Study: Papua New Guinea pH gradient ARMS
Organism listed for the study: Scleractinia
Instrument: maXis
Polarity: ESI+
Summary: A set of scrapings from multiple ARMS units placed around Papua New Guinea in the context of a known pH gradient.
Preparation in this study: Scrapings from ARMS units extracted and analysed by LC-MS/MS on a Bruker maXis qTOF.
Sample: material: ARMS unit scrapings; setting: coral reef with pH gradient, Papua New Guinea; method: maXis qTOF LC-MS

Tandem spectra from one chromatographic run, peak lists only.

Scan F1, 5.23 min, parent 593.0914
107.967, 81 / 135.027, 116 / 137.066, 76 / 173.131, 79 / 184.066, 81 / 223.029, 83 / 224.014, 74 / 247.040, 77 / 265.051, 76 / 282.877, 72 / 329.158, 88 / 341.093, 109 / 346.925, 89 / 349.063, 94 / 349.194, 91 / 350.057, 104 / 364.182, 113 / 367.074, 1000 / 368.070, 226 / 369.074, 76 / 386.080, 93 / 396.804, 74 / 413.994, 86 / 422.218, 72 / 430.837, 104 / 461.259, 96 / 476.137, 81 / 493.038, 86 / 493.228, 86 / 495.135, 98 / 497.294, 74 / 497.374, 76 / 578.319, 74 / 590.380, 66 / 591.084, 66 / 593.096, 74

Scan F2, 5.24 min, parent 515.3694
105.075, 107 / 145.107, 107 / 147.111, 109 / 149.094, 210 / 158.958, 114 / 163.107, 99 / 166.125, 101 / 167.106, 97 / 180.073, 120 / 185.042, 94 / 227.140, 135 / 243.933, 103 / 265.213, 122 / 282.141, 118 / 292.044, 101 / 307.016, 101 / 329.129, 114 / 329.245, 272 / 332.144, 105 / 345.242, 159 / 347.081, 94 / 347.262, 350 / 348.260, 174 / 353.312, 129 / 370.852, 97 / 387.135, 137 / 395.319, 124 / 400.197, 114 / 401.324, 99 / 412.076, 112 / 456.387, 97 / 495.357, 116 / 496.364, 114 / 497.370, 144 / 513.365, 120 / 515.374, 1000

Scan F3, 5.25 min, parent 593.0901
84.872, 101 / 124.091, 127 / 129.136, 115 / 185.048, 84 / 202.123, 117 / 213.052, 84 / 236.111, 110 / 272.241, 89 / 290.024, 84 / 292.044, 88 / 311.218, 125 / 324.072, 99 / 339.661, 82 / 350.049, 285 / 352.915, 101 / 358.135, 97 / 367.074, 570 / 368.059, 1000 / 369.056, 162 / 386.078, 108 / 400.902, 121 / 424.839, 106 / 431.027, 93 / 472.050, 88 / 473.063, 86 / 474.032, 91 / 517.258, 91 / 528.750, 91 / 532.059, 88 / 533.299, 84 / 540.299, 108 / 551.080, 125 / 566.269, 86 / 567.477, 123 / 591.228, 101 / 591.331, 119

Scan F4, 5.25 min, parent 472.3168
107.963, 81 / 110.061, 112 / 117.068, 90 / 125.097, 84 / 131.088, 67 / 133.088, 88 / 136.045, 87 / 148.111, 1000 / 148.175, 88 / 149.116, 170 / 151.098, 85 / 173.071, 70 / 191.098, 109 / 199.028, 81 / 201.007, 79 / 207.030, 88 / 242.921, 81 / 254.159, 78 / 259.989, 103 / 279.203, 82 / 286.157, 85 / 292.258, 76 / 302.043, 78 / 305.167, 100 / 333.218, 75 / 339.155, 79 / 342.075, 69 / 343.224, 67 / 362.150, 69 / 365.140, 70 / 372.674, 81 / 373.174, 79 / 407.117, 78 / 410.168, 69 / 422.926, 78 / 446.282, 94

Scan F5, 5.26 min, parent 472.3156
91.056, 99 / 103.051, 80 / 105.075, 87 / 117.053, 84 / 140.144, 79 / 141.149, 104 / 148.111, 1000 / 149.113, 120 / 153.123, 73 / 160.084, 71 / 161.133, 71 / 170.057, 82 / 175.069, 79 / 175.140, 69 / 184.139, 74 / 200.956, 76 / 202.176, 95 / 210.174, 110 / 215.140, 69 / 257.019, 66 / 260.104, 107 / 265.881, 77 / 292.898, 76 / 294.980, 82 / 300.191, 82 / 334.159, 99 / 354.101, 90 / 354.940, 96 / 357.201, 77 / 361.120, 74 / 377.267, 80 / 419.245, 114 / 423.228, 82 / 429.277, 104 / 431.208, 71 / 470.322, 74

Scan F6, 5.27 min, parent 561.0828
115.050, 142 / 185.974, 157 / 203.111, 148 / 205.020, 349 / 205.198, 184 / 220.931, 160 / 221.939, 166 / 223.029, 157 / 226.016, 196 / 226.990, 187 / 247.035, 166 / 248.034, 142 / 249.073, 184 / 255.948, 142 / 283.181, 139 / 295.055, 130 / 309.048, 211 / 321.101, 157 / 337.064, 1000 / 338.065, 376 / 339.070, 187 / 342.914, 187 / 355.072, 175 / 359.186, 205 / 360.246, 130 / 372.927, 166 / 382.197, 130 / 400.678, 163 / 413.993, 199 / 431.034, 178 / 442.003, 160 / 446.269, 130 / 458.293, 208 / 467.116, 135 / 516.510, 130 / 531.342, 157

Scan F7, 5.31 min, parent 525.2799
140.140, 162 / 140.961, 149 / 183.130, 216 / 184.074, 140 / 203.100, 131 / 209.814, 204 / 211.053, 131 / 224.100, 177 / 248.148, 128 / 252.977, 146 / 260.249, 134 / 267.048, 168 / 269.182, 137 / 305.073, 165 / 307.107, 140 / 318.092, 128 / 331.868, 186 / 339.910, 162 / 358.203, 168 / 369.867, 128 / 381.186, 159 / 392.980, 143 / 397.204, 149 / 409.245, 180 / 414.273, 183 / 425.102, 137 / 448.260, 137 / 464.248, 131 / 465.257, 314 / 467.289, 128 / 482.166, 131 / 505.216, 174 / 507.325, 137 / 522.303, 171 / 523.307, 171 / 525.283, 1000

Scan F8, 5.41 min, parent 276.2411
100.991, 160 / 107.084, 132 / 117.029, 145 / 120.054, 204 / 132.038, 114 / 133.100, 155 / 145.104, 111 / 148.114, 129 / 150.101, 142 / 151.061, 132 / 158.967, 132 / 160.885, 147 / 163.112, 96 / 164.122, 127 / 174.127, 147 / 178.156, 134 / 182.135, 96 / 190.133, 349 / 191.136, 191 / 192.176, 127 / 196.115, 132 / 198.980, 132 / 204.153, 114 / 205.162, 96 / 206.972, 165 / 208.122, 98 / 217.195, 127 / 225.072, 132 / 234.222, 176 / 234.929, 137 / 235.219, 121 / 240.014, 98 / 257.871, 129 / 259.219, 134 / 260.207, 98 / 276.239, 1000

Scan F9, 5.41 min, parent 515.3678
105.067, 135 / 144.089, 186 / 169.088, 150 / 191.104, 183 / 192.103, 150 / 207.098, 299 / 209.110, 270 / 256.920, 150 / 273.223, 141 / 300.922, 195 / 329.245, 817 / 330.246, 281 / 331.238, 147 / 336.933, 135 / 345.242, 243 / 346.243, 162 / 347.253, 314 / 348.252, 144 / 353.292, 153 / 355.277, 150 / 370.196, 162 / 373.225, 144 / 392.289, 135 / 393.125, 159 / 429.306, 210 / 432.324, 168 / 434.263, 243 / 440.318, 168 / 450.157, 132 / 451.205, 153 / 468.489, 171 / 473.334, 135 / 475.215, 141 / 507.921, 153 / 513.357, 1000 / 515.372, 620

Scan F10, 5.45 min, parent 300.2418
93.071, 162 / 111.100, 159 / 120.019, 139 / 121.090, 146 / 131.081, 141 / 133.104, 144 / 134.097, 337 / 136.112, 170 / 148.087, 249 / 148.111, 350 / 149.093, 594 / 150.129, 699 / 151.125, 131 / 157.099, 175 / 162.104, 165 / 163.117, 337 / 169.104, 272 / 171.116, 136 / 174.122, 236 / 176.120, 388 / 176.143, 129 / 187.130, 146 / 188.139, 530 / 190.135, 139 / 191.140, 306 / 192.141, 254 / 204.151, 226 / 210.059, 136 / 212.887, 185 / 233.104, 172 / 255.070, 167 / 255.283, 165 / 256.936, 154 / 258.222, 1000 / 259.224, 198 / 300.245, 368

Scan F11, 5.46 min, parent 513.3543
137.058, 110 / 161.092, 142 / 165.088, 98 / 167.137, 114 / 181.135, 146 / 182.065, 89 / 224.971, 100 / 247.033, 94 / 251.163, 96 / 271.201, 94 / 271.243, 130 / 309.217, 136 / 322.162, 142 / 329.242, 289 / 330.267, 138 / 331.879, 102 / 335.230, 89 / 345.254, 140 / 346.241, 91 / 347.252, 181 / 348.075, 91 / 373.239, 193 / 377.221, 100 / 386.198, 96 / 388.204, 104 / 391.194, 112 / 395.204, 120 / 430.287, 94 / 433.766, 98 / 434.268, 98 / 452.843, 91 / 455.316, 98 / 510.086, 96 / 511.250, 94 / 511.340, 177 / 513.358, 1000

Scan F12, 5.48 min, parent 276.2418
91.051, 60 / 109.103, 70 / 114.129, 74 / 117.072, 58 / 119.086, 63 / 120.084, 73 / 123.112, 58 / 133.102, 115 / 134.937, 64 / 136.120, 75 / 140.915, 65 / 147.115, 82 / 148.106, 58 / 149.117, 92 / 150.130, 74 / 152.941, 62 / 155.047, 64 / 161.132, 69 / 162.122, 60 / 167.096, 63 / 171.112, 57 / 178.150, 62 / 189.158, 75 / 190.127, 61 / 191.131, 67 / 191.176, 67 / 192.174, 131 / 193.171, 79 / 217.193, 61 / 231.134, 70 / 234.221, 1000 / 235.224, 227 / 245.094, 68 / 251.059, 76 / 259.107, 77 / 276.241, 308

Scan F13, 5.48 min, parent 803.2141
97.027, 150 / 157.048, 174 / 183.038, 299 / 201.053, 176 / 226.952, 107 / 231.054, 309 / 242.087, 153 / 267.036, 294 / 269.042, 170 / 350.887, 110 / 352.130, 171 / 369.096, 155 / 370.088, 134 / 372.082, 173 / 406.058, 168 / 408.055, 131 / 412.112, 108 / 423.088, 1000 / 424.089, 488 / 425.083, 656 / 426.084, 149 / 427.094, 149 / 448.071, 165 / 451.074, 115 / 465.095, 582 / 466.103, 123 / 467.094, 328 / 468.091, 168 / 489.138, 137 / 491.098, 116 / 501.098, 186 / 519.105, 178 / 521.105, 116 / 522.098, 123 / 523.117, 113 / 555.125, 265

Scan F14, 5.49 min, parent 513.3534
107.086, 89 / 111.083, 54 / 137.096, 50 / 139.109, 53 / 171.123, 51 / 175.111, 60 / 175.952, 59 / 187.173, 56 / 209.111, 49 / 213.165, 79 / 232.037, 54 / 233.126, 47 / 242.189, 53 / 245.195, 52 / 253.033, 69 / 276.244, 52 / 277.145, 59 / 285.211, 57 / 299.839, 56 / 327.227, 59 / 329.206, 48 / 329.246, 82 / 345.233, 86 / 347.255, 116 / 348.253, 52 / 425.302, 153 / 425.351, 48 / 428.287, 51 / 429.294, 81 / 494.328, 54 / 495.342, 71 / 496.353, 65 / 508.163, 48 / 510.287, 90 / 510.984, 60 / 513.355, 1000

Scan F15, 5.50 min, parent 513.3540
107.969, 141 / 121.103, 74 / 139.023, 68 / 149.130, 71 / 159.123, 86 / 161.129, 79 / 179.065, 78 / 184.063, 97 / 191.104, 84 / 205.087, 107 / 205.119, 79 / 239.016, 89 / 255.115, 70 / 267.207, 68 / 281.192, 70 / 286.995, 90 / 306.939, 67 / 308.926, 70 / 314.185, 74 / 327.232, 233 / 329.243, 166 / 330.205, 70 / 345.237, 440 / 347.251, 73 / 372.029, 71 / 401.288, 68 / 425.284, 77 / 429.291, 182 / 430.300, 105 / 454.361, 90 / 456.386, 77 / 494.315, 73 / 495.351, 74 / 504.223, 101 / 511.337, 105 / 513.356, 1000

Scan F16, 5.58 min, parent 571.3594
132.964, 84 / 134.958, 88 / 157.963, 107 / 163.056, 104 / 172.088, 100 / 201.055, 88 / 219.020, 104 / 228.086, 122 / 243.123, 97 / 251.012, 197 / 260.031, 109 / 287.164, 107 / 292.038, 98 / 295.093, 93 / 297.038, 109 / 323.188, 93 / 330.000, 91 / 337.128, 81 / 341.156, 91 / 348.224, 100 / 357.239, 131 / 373.151, 95 / 391.707, 115 / 405.859, 98 / 412.214, 98 / 415.287, 113 / 416.679, 125 / 433.050, 82 / 443.114, 204 / 501.172, 106 / 505.266, 86 / 511.331, 184 / 545.042, 107 / 548.295, 104 / 569.703, 143 / 571.365, 1000

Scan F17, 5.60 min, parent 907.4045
226.948, 320 / 286.948, 243 / 363.868, 214 / 403.169, 214 / 418.147, 223 / 444.997, 189 / 460.230, 248 / 461.354, 243 / 535.273, 175 / 571.319, 199 / 578.171, 228 / 591.101, 219 / 606.215, 233 / 618.987, 180 / 643.719, 194 / 653.207, 330 / 668.298, 184 / 684.019, 272 / 688.639, 165 / 690.457, 165 / 697.214, 306 / 709.751, 175 / 742.310, 170 / 746.197, 165 / 763.789, 219 / 775.776, 199 / 778.928, 170 / 781.435, 209 / 824.316, 257 / 825.196, 175 / 842.279, 228 / 848.971, 180 / 903.376, 257 / 903.394, 180 / 904.395, 209 / 907.407, 1000

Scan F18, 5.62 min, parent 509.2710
91.056, 147 / 134.981, 137 / 143.103, 145 / 155.082, 112 / 164.066, 162 / 177.002, 127 / 182.183, 125 / 207.095, 130 / 211.990, 160 / 220.927, 195 / 247.158, 140 / 253.148, 198 / 260.175, 112 / 261.078, 175 / 264.251, 130 / 265.126, 115 / 289.922, 115 / 293.065, 120 / 324.186, 132 / 329.208, 135 / 343.228, 150 / 345.239, 667 / 373.229, 410 / 391.281, 130 / 411.283, 170 / 422.307, 160 / 426.156, 122 / 426.271, 157 / 429.298, 507 / 433.103, 120 / 447.266, 142 / 456.255, 122 / 492.282, 135 / 505.896, 135 / 507.268, 175 / 509.277, 1000

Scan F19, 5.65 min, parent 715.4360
149.130, 131 / 183.128, 172 / 200.950, 143 / 226.969, 128 / 321.205, 143 / 354.101, 149 / 372.267, 166 / 387.111, 143 / 399.044, 152 / 431.146, 122 / 438.208, 125 / 444.068, 1000 / 445.081, 125 / 446.072, 122 / 448.188, 169 / 467.091, 131 / 468.701, 149 / 523.031, 157 / 532.885, 181 / 544.846, 125 / 558.378, 143 / 585.389, 134 / 591.411, 207 / 592.397, 163 / 620.245, 166 / 625.017, 146 / 627.004, 155 / 668.883, 140 / 688.456, 877 / 688.700, 128 / 689.442, 467 / 690.441, 128 / 693.314, 137 / 712.451, 146 / 713.429, 163 / 715.441, 236

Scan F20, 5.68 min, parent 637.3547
91.072, 54 / 120.078, 68 / 123.119, 53 / 137.051, 52 / 149.128, 61 / 158.959, 65 / 191.106, 67 / 226.950, 59 / 257.131, 52 / 269.201, 64 / 296.935, 52 / 335.149, 73 / 337.145, 76 / 358.176, 67 / 365.104, 655 / 367.114, 68 / 368.005, 57 / 368.310, 61 / 381.061, 58 / 385.124, 57 / 387.209, 64 / 390.065, 68 / 401.136, 61 / 478.083, 57 / 481.305, 55 / 493.294, 60 / 503.816, 52 / 512.511, 74 / 513.146, 67 / 534.319, 69 / 549.156, 65 / 576.276, 52 / 600.313, 54 / 617.234, 52 / 635.410, 55 / 637.353, 1000

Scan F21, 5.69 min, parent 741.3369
107.967, 130 / 175.042, 118 / 188.152, 160 / 211.096, 171 / 247.064, 99 / 262.926, 176 / 294.081, 99 / 365.102, 107 / 385.894, 135 / 401.212, 118 / 406.246, 94 / 424.199, 162 / 425.203, 146 / 436.148, 162 / 497.360, 94 / 511.376, 127 / 522.780, 132 / 539.073, 141 / 544.121, 113 / 577.710, 160 / 586.039, 138 / 609.147, 116 / 626.251, 154 / 628.779, 190 / 659.413, 1000 / 660.406, 567 / 661.420, 174 / 662.510, 116 / 703.390, 143 / 737.490, 94 / 737.744, 118 / 738.241, 105 / 739.334, 231 / 739.410, 162 / 739.567, 110 / 741.337, 270

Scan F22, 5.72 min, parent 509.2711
109.106, 332 / 135.115, 310 / 172.061, 293 / 173.036, 288 / 175.076, 370 / 232.149, 299 / 256.117, 299 / 259.123, 326 / 261.123, 299 / 271.955, 310 / 307.183, 272 / 327.214, 272 / 329.208, 283 / 329.235, 380 / 343.224, 435 / 344.229, 283 / 345.244, 408 / 346.947, 261 / 363.264, 288 / 371.154, 386 / 371.222, 663 / 375.201, 370 / 378.181, 277 / 387.906, 299 / 393.220, 310 / 408.259, 255 / 409.269, 359 / 427.285, 620 / 428.280, 288 / 429.297, 288 / 467.200, 413 / 469.156, 277 / 469.274, 255 / 492.388, 413 / 493.307, 467 / 509.272, 1000

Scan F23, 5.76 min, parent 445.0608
123.087, 38 / 139.037, 41 / 145.100, 37 / 149.021, 31 / 149.133, 34 / 167.030, 42 / 173.084, 35 / 179.134, 38 / 185.041, 237 / 186.045, 109 / 187.048, 46 / 187.116, 33 / 191.175, 31 / 203.055, 35 / 222.978, 46 / 223.041, 39 / 226.116, 49 / 237.021, 32 / 245.069, 37 / 249.140, 38 / 282.921, 43 / 317.287, 32 / 320.296, 32 / 321.009, 34 / 329.080, 37 / 341.240, 31 / 347.094, 214 / 348.103, 66 / 365.107, 1000 / 366.113, 116 / 368.124, 59 / 373.297, 32 / 379.332, 39 / 387.217, 36 / 415.201, 61 / 443.252, 40

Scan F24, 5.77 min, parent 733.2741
107.088, 209 / 107.965, 172 / 145.049, 162 / 158.965, 176 / 171.061, 142 / 203.182, 185 / 261.018, 169 / 261.045, 142 / 273.266, 149 / 279.034, 169 / 289.009, 172 / 332.205, 152 / 335.176, 136 / 350.214, 189 / 365.107, 149 / 372.256, 179 / 401.026, 229 / 435.401, 169 / 445.056, 166 / 461.025, 1000 / 462.039, 179 / 464.034, 142 / 467.043, 149 / 476.319, 162 / 478.947, 132 / 479.037, 589 / 479.088, 212 / 480.041, 192 / 480.084, 162 / 480.115, 152 / 507.138, 212 / 513.129, 189 / 513.292, 179 / 540.008, 222 / 567.290, 202 / 569.328, 139

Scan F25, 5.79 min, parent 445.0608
97.066, 112 / 107.055, 123 / 116.067, 117 / 125.064, 168 / 127.039, 104 / 129.070, 119 / 131.079, 125 / 135.114, 125 / 137.131, 117 / 138.137, 98 / 163.153, 100 / 185.044, 160 / 185.132, 96 / 203.050, 100 / 205.010, 98 / 211.979, 108 / 219.170, 100 / 236.148, 106 / 249.061, 131 / 251.110, 115 / 267.087, 160 / 283.034, 98 / 288.775, 121 / 293.151, 139 / 304.059, 115 / 315.121, 145 / 341.273, 106 / 347.101, 499 / 348.101, 123 / 365.108, 1000 / 366.110, 115 / 367.118, 139 / 368.372, 115 / 375.218, 121 / 411.011, 112 / 429.326, 104

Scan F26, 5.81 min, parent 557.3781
104.121, 60 / 135.036, 50 / 177.120, 40 / 191.100, 54 / 236.900, 52 / 249.142, 65 / 251.125, 251 / 252.133, 49 / 277.214, 56 / 279.169, 49 / 292.159, 58 / 303.063, 64 / 329.243, 406 / 330.249, 152 / 331.262, 79 / 344.977, 50 / 379.183, 40 / 389.266, 343 / 390.269, 106 / 391.394, 55 / 409.248, 43 / 417.256, 113 / 439.321, 48 / 444.722, 56 / 472.373, 43 / 472.901, 49 / 473.324, 166 / 474.314, 62 / 479.343, 67 / 496.348, 62 / 497.361, 88 / 498.371, 68 / 540.404, 40 / 555.188, 43 / 555.360, 119 / 557.381, 1000

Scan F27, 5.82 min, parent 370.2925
99.046, 1000 / 100.049, 170 / 107.088, 173 / 109.105, 177 / 122.103, 161 / 134.997, 102 / 141.036, 99 / 144.089, 146 / 147.932, 204 / 148.077, 220 / 176.126, 146 / 183.071, 195 / 195.171, 198 / 215.160, 186 / 216.927, 180 / 224.922, 164 / 229.036, 161 / 233.069, 155 / 238.099, 124 / 239.117, 133 / 264.711, 220 / 267.154, 146 / 280.121, 155 / 296.879, 167 / 298.125, 68 / 311.102, 152 / 312.215, 170 / 366.967, 102

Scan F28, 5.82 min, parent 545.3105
104.105, 267 / 109.101, 206 / 119.083, 276 / 123.080, 306 / 137.058, 788 / 137.097, 249 / 145.109, 288 / 147.079, 215 / 147.096, 182 / 147.114, 348 / 151.108, 194 / 155.109, 191 / 175.072, 185 / 184.077, 309 / 185.130, 206 / 189.095, 406 / 203.106, 1000 / 204.111, 188 / 205.125, 288 / 211.156, 224 / 213.167, 348 / 231.101, 185 / 246.185, 185 / 253.191, 321 / 255.213, 194 / 257.153, 224 / 271.203, 336 / 272.207, 191 / 275.213, 215 / 299.991, 200 / 337.032, 376 / 388.031, 200 / 389.245, 385 / 390.248, 548 / 407.263, 448 / 463.240, 203

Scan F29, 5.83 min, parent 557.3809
104.056, 125 / 120.080, 120 / 133.101, 179 / 134.999, 173 / 182.079, 194 / 192.109, 135 / 214.014, 168 / 222.063, 122 / 224.126, 143 / 238.926, 128 / 248.938, 117 / 251.127, 120 / 252.126, 122 / 267.194, 153 / 283.040, 143 / 283.204, 138 / 293.130, 143 / 299.075, 122 / 312.093, 140 / 329.238, 380 / 331.244, 151 / 345.214, 140 / 367.089, 217 / 376.838, 145 / 378.873, 115 / 389.268, 322 / 405.897, 122 / 417.259, 122 / 461.041, 156 / 473.335, 163 / 496.193, 133 / 499.323, 117 / 526.248, 145 / 538.361, 158 / 555.355, 227 / 557.385, 1000

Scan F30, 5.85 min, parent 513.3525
99.041, 66 / 104.107, 67 / 107.082, 73 / 123.082, 63 / 123.118, 83 / 145.064, 65 / 160.999, 64 / 175.151, 119 / 179.148, 82 / 181.127, 63 / 192.107, 68 / 194.120, 77 / 239.096, 71 / 259.207, 109 / 289.191, 61 / 327.215, 100 / 329.250, 161 / 336.189, 67 / 343.222, 203 / 344.233, 86 / 345.239, 249 / 360.879, 67 / 373.227, 109 / 374.251, 64 / 394.172, 68 / 412.259, 72 / 415.331, 75 / 427.286, 232 / 428.295, 74 / 429.296, 99 / 450.273, 71 / 456.307, 69 / 495.343, 63 / 511.291, 126 / 511.340, 652 / 513.356, 1000

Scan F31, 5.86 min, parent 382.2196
53.055, 148 / 93.067, 145 / 97.998, 159 / 99.044, 298 / 103.987, 148 / 107.088, 145 / 109.102, 156 / 111.081, 145 / 112.040, 253 / 113.061, 181 / 116.989, 136 / 119.084, 156 / 122.020, 173 / 126.018, 279 / 131.086, 164 / 132.007, 145 / 138.083, 178 / 140.035, 281 / 158.043, 1000 / 159.051, 206 / 160.044, 142 / 175.109, 139 / 185.064, 161 / 196.063, 184 / 201.041, 145 / 210.146, 136 / 231.053, 136 / 237.005, 142 / 238.138, 153 / 245.113, 156 / 264.038, 170 / 291.039, 167 / 319.222, 159 / 322.196, 178 / 342.197, 198 / 363.200, 184

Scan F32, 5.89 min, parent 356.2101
107.087, 629 / 121.062, 318 / 121.103, 335 / 131.085, 306 / 143.091, 341 / 146.099, 300 / 147.079, 300 / 154.024, 312 / 156.090, 394 / 161.131, 312 / 163.079, 394 / 163.147, 712 / 165.047, 318 / 167.099, 382 / 177.161, 376 / 181.020, 424 / 181.103, 329 / 187.155, 365 / 195.028, 306 / 195.092, 300 / 195.111, 341 / 199.034, 347 / 200.099, 435 / 205.128, 365 / 217.045, 306 / 220.105, 400 / 230.120, 318 / 253.120, 376 / 255.173, 400 / 275.142, 323 / 277.149, 565 / 319.190, 329 / 339.163, 318 / 341.173, 577 / 341.179, 512 / 341.207, 1000

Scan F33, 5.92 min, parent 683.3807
105.070, 246 / 107.085, 377 / 109.100, 595 / 121.103, 706 / 125.095, 214 / 145.051, 239 / 147.117, 578 / 173.129, 235 / 175.145, 495 / 179.144, 343 / 191.141, 273 / 191.182, 381 / 193.157, 329 / 203.182, 232 / 213.153, 246 / 229.195, 270 / 231.210, 419 / 241.203, 221 / 247.208, 308 / 255.205, 318 / 257.221, 398 / 263.243, 242 / 267.216, 246 / 269.226, 419 / 272.237, 225 / 297.257, 312 / 300.236, 225 / 315.277, 467 / 349.018, 225 / 363.297, 221 / 405.354, 751 / 406.356, 287 / 423.361, 1000 / 424.366, 460 / 441.365, 526 / 442.371, 343

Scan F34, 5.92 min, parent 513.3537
175.108, 52 / 177.114, 60 / 189.089, 56 / 215.061, 50 / 224.109, 52 / 226.139, 57 / 232.154, 49 / 235.096, 51 / 265.180, 50 / 277.184, 64 / 281.171, 88 / 289.007, 54 / 290.166, 58 / 295.260, 61 / 316.195, 59 / 327.233, 62 / 327.286, 48 / 343.216, 89 / 344.221, 50 / 345.235, 236 / 346.228, 49 / 357.249, 75 / 363.254, 49 / 367.219, 61 / 371.251, 76 / 372.247, 52 / 376.259, 58 / 408.254, 50 / 409.278, 49 / 411.294, 87 / 429.295, 51 / 467.800, 60 / 469.437, 66 / 493.312, 59 / 511.337, 302 / 513.353, 1000

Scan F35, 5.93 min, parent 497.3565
104.106, 583 / 105.069, 437 / 134.055, 298 / 161.130, 298 / 169.088, 298 / 181.108, 503 / 184.072, 1000 / 186.075, 292 / 191.103, 325 / 195.002, 298 / 203.176, 292 / 204.930, 285 / 232.980, 318 / 234.103, 411 / 236.150, 278 / 244.956, 325 / 258.106, 325 / 287.001, 305 / 313.268, 378 / 316.043, 344 / 318.091, 451 / 328.219, 292 / 329.211, 298 / 329.244, 848 / 330.241, 411 / 334.057, 384 / 334.228, 378 / 341.165, 338 / 343.102, 344 / 353.064, 371 / 361.229, 358 / 389.758, 384 / 406.186, 292 / 434.831, 298 / 453.224, 292 / 495.277, 384

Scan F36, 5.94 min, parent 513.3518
104.105, 60 / 132.086, 60 / 149.133, 46 / 161.130, 47 / 177.128, 43 / 199.058, 50 / 249.167, 45 / 272.309, 59 / 275.147, 47 / 278.917, 60 / 280.168, 43 / 306.175, 49 / 316.241, 45 / 325.212, 76 / 327.192, 60 / 327.232, 78 / 328.176, 51 / 329.204, 44 / 343.222, 147 / 344.228, 88 / 345.240, 226 / 346.247, 90 / 347.662, 48 / 361.224, 53 / 371.220, 81 / 374.242, 48 / 392.308, 46 / 409.284, 44 / 427.285, 82 / 428.282, 67 / 429.294, 67 / 435.325, 46 / 453.296, 45 / 457.253, 45 / 511.340, 513 / 513.354, 1000

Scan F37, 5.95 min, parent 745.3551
182.078, 129 / 197.154, 187 / 200.948, 142 / 201.085, 142 / 209.079, 159 / 227.124, 106 / 227.962, 109 / 276.049, 142 / 304.899, 117 / 310.092, 168 / 326.178, 129 / 327.095, 184 / 327.185, 131 / 375.194, 117 / 393.196, 115 / 396.854, 109 / 396.918, 115 / 405.344, 162 / 411.159, 115 / 420.162, 123 / 473.243, 165 / 481.811, 117 / 495.142, 120 / 496.862, 126 / 511.295, 123 / 542.353, 126 / 543.002, 106 / 545.728, 148 / 584.209, 109 / 589.387, 154 / 615.183, 117 / 624.792, 115 / 685.225, 131 / 696.849, 151 / 739.193, 142 / 745.350, 1000

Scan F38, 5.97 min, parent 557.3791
104.106, 200 / 109.026, 184 / 124.999, 184 / 132.993, 174 / 158.955, 155 / 167.106, 177 / 184.071, 161 / 196.077, 206 / 235.170, 168 / 238.075, 181 / 251.127, 274 / 273.154, 181 / 311.162, 161 / 311.257, 181 / 329.244, 368 / 353.195, 194 / 363.222, 213 / 372.286, 174 / 380.898, 197 / 389.267, 177 / 389.456, 158 / 390.269, 174 / 411.280, 158 / 445.172, 184 / 463.279, 165 / 477.331, 190 / 491.267, 165 / 493.263, 158 / 497.355, 219 / 511.003, 177 / 517.325, 171 / 521.284, 190 / 535.138, 161 / 554.415, 184 / 555.357, 674 / 557.383, 1000

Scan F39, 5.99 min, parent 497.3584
104.106, 179 / 109.103, 128 / 139.091, 134 / 142.938, 139 / 144.106, 128 / 147.028, 159 / 177.105, 156 / 184.076, 426 / 189.122, 128 / 197.098, 162 / 234.109, 134 / 236.154, 142 / 239.071, 128 / 289.083, 151 / 289.851, 142 / 311.239, 159 / 316.918, 162 / 327.214, 139 / 329.245, 429 / 330.241, 162 / 334.174, 125 / 335.197, 128 / 357.222, 151 / 359.149, 131 / 377.183, 153 / 388.848, 168 / 407.170, 142 / 408.159, 145 / 413.294, 131 / 441.372, 153 / 447.169, 131 / 451.274, 151 / 479.345, 179 / 485.195, 156 / 491.073, 139 / 497.360, 1000

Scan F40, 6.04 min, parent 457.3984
112.075, 162 / 116.071, 979 / 117.070, 103 / 119.087, 118 / 121.100, 101 / 130.090, 89 / 137.131, 92 / 147.117, 118 / 149.094, 99 / 149.132, 91 / 158.081, 412 / 159.126, 106 / 160.089, 85 / 169.020, 118 / 173.141, 92 / 174.987, 85 / 175.150, 96 / 194.880, 118 / 223.235, 106 / 247.067, 108 / 261.135, 118 / 275.116, 96 / 296.266, 120 / 297.229, 85 / 326.901, 96 / 336.331, 149 / 380.317, 195 / 381.314, 103 / 393.330, 94 / 398.326, 263 / 399.330, 145 / 400.336, 156 / 403.967, 85 / 413.333, 85 / 439.403, 101 / 457.398, 1000
